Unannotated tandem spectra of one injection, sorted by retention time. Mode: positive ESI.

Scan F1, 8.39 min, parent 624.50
- main peaks (above 15% of base peak): 89.060, 133.086, 155.071, 177.112, 587.328, 588.331, 604.355, 605.363, 608.384, 609.312

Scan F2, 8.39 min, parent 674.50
- main peaks (above 15% of base peak): 653.337, 669.311, 670.315, 671.317
- other peaks (below 15%): 489.233, 602.312, 650.392, 651.389, 654.339, 672.320

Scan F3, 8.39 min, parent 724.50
- main peaks (above 15% of base peak): 645.328, 697.417, 701.787, 706.413, 709.772, 710.277, 713.337, 714.331, 721.419, 722.417

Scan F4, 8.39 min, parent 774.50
- main peaks (above 15% of base peak): 752.462, 752.964, 753.468, 753.971, 758.414, 760.963, 761.466, 766.472, 766.806, 767.135

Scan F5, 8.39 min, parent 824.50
- main peaks (above 15% of base peak): 804.475, 808.501, 808.828, 809.000, 809.333, 809.493, 810.505, 816.495, 816.999, 817.496

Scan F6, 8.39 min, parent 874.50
- main peaks (above 15% of base peak): 850.508, 855.496, 862.483, 863.424, 864.029, 864.531, 865.039, 865.499, 872.032, 872.528

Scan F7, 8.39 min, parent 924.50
- main peaks (above 15% of base peak): 902.006, 902.508, 902.998, 904.017, 905.528, 915.547, 919.560, 920.065, 920.548, 921.572

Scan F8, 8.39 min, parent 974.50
- main peaks (above 15% of base peak): 950.548, 951.050, 957.534, 958.039, 958.534, 959.043, 959.535, 960.554, 961.553, 965.529

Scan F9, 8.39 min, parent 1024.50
- main peaks (above 15% of base peak): 983.594, 1002.565, 1005.076, 1005.575, 1006.092, 1006.593, 1013.076, 1013.557, 1014.072, 1015.077

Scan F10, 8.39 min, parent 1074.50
- main peaks (above 15% of base peak): 1054.627, 1055.617, 1058.404, 1059.406, 1060.414, 1070.609, 1071.289, 1071.546
- other peaks (below 15%): 1069.608, 1071.046

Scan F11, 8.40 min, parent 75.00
- main peaks (above 15% of base peak): 59.053, 69.046
- other peaks (below 15%): 53.003, 55.054, 57.059, 58.065, 60.049, 60.080, 61.041, 70.063

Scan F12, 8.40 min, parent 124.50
- main peaks (above 15% of base peak): 58.066, 59.050, 59.072, 77.039, 118.087
- other peaks (below 15%): 65.039, 72.081, 73.063, 114.087, 120.085

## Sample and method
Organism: Homo sapiens
Acquired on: TripleTOF 5600+
This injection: clinical group: NASH without carcinoma; material: serum; method: SWATH positive mode
Dataset: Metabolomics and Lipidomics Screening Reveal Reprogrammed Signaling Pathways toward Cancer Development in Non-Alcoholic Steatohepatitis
